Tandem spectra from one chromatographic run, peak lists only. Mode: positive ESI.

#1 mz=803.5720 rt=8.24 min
mz: [116.9683, 184.0735, 185.0763, 186.0779, 195.0358, 504.3766, 593.5945]
intensity: [5, 95, 22, 8, 100, 3, 4]

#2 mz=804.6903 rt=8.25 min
mz: [116.9653, 184.0723, 185.0765, 186.0783, 195.0353, 196.0380, 347.2308, 594.5920, 619.5653, 663.5796, 685.4997, 744.5751, 745.5248, 746.5602, 761.5431, 804.6791]
intensity: [2, 23, 5, 2, 37, 5, 1, 1, 1, 1, 2, 4, 5, 1, 5, 100]

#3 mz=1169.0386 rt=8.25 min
mz: [313.2719, 339.2883, 341.3043, 419.3482, 475.4142, 531.4763, 548.5000, 603.5331, 621.5437, 627.5331, 638.5692, 1169.0404]
intensity: [4, 31, 5, 14, 26, 6, 39, 67, 8, 4, 100, 12]

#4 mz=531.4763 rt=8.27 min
mz: [71.0900, 85.1035, 99.1153, 107.0483, 149.0589, 149.0702, 163.1158, 167.0685, 195.0407, 205.1218, 291.2087, 295.1331, 337.1566, 419.3486, 419.3708, 475.3843, 475.4118, 475.4373, 494.5664, 494.5931, 516.4490]
intensity: [4, 4, 5, 34, 38, 17, 29, 23, 20, 28, 5, 5, 27, 100, 3, 10, 66, 7, 3, 17, 14]

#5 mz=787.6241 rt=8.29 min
mz: [116.9675, 184.0726, 195.0357, 593.5943, 787.6190]
intensity: [8, 15, 98, 11, 100]

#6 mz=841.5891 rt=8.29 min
mz: [116.9675, 184.0728, 195.0354, 841.5820]
intensity: [5, 24, 100, 23]

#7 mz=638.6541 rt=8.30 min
mz: [309.3264, 310.3100, 313.2740, 327.3368, 337.2725, 339.2895, 341.3047, 365.3058, 593.5964, 603.5323, 621.5417, 638.6454]
intensity: [5, 11, 7, 6, 5, 83, 15, 3, 44, 100, 9, 4]

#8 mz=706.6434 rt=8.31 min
mz: [59.0630, 60.0659, 184.0744, 310.3143, 577.5245, 593.5949]
intensity: [100, 8, 28, 5, 4, 15]

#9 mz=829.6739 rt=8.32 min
mz: [116.9685, 184.0734, 185.0763, 195.0364, 196.0395, 237.0828, 631.6213, 649.6328, 811.6808]
intensity: [5, 85, 5, 100, 4, 35, 4, 6, 16]

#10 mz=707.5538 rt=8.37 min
mz: [59.0635, 184.0736, 185.0796, 250.2507, 321.2100, 377.2472, 455.3421, 590.5856, 590.6254, 608.6064, 647.4927, 648.5422, 705.2601, 707.5538]
intensity: [5, 2, 1, 1, 1, 1, 1, 3, 1, 3, 1, 1, 1, 100]

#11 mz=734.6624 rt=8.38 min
mz: [59.0631, 88.0774, 100.1130, 184.0740, 185.0792, 262.2594, 593.5852, 617.6026, 635.6127, 674.5035, 732.1905]
intensity: [6, 11, 32, 100, 4, 3, 11, 19, 8, 4, 4]

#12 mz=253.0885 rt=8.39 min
mz: [59.0633, 88.9379, 116.9684, 134.9783, 195.0361, 253.0893]
intensity: [46, 3, 75, 7, 100, 10]

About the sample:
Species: Homo sapiens
Strain: Huh-7
Method: positive mode QTOF
Material: cultured liver cells
Title: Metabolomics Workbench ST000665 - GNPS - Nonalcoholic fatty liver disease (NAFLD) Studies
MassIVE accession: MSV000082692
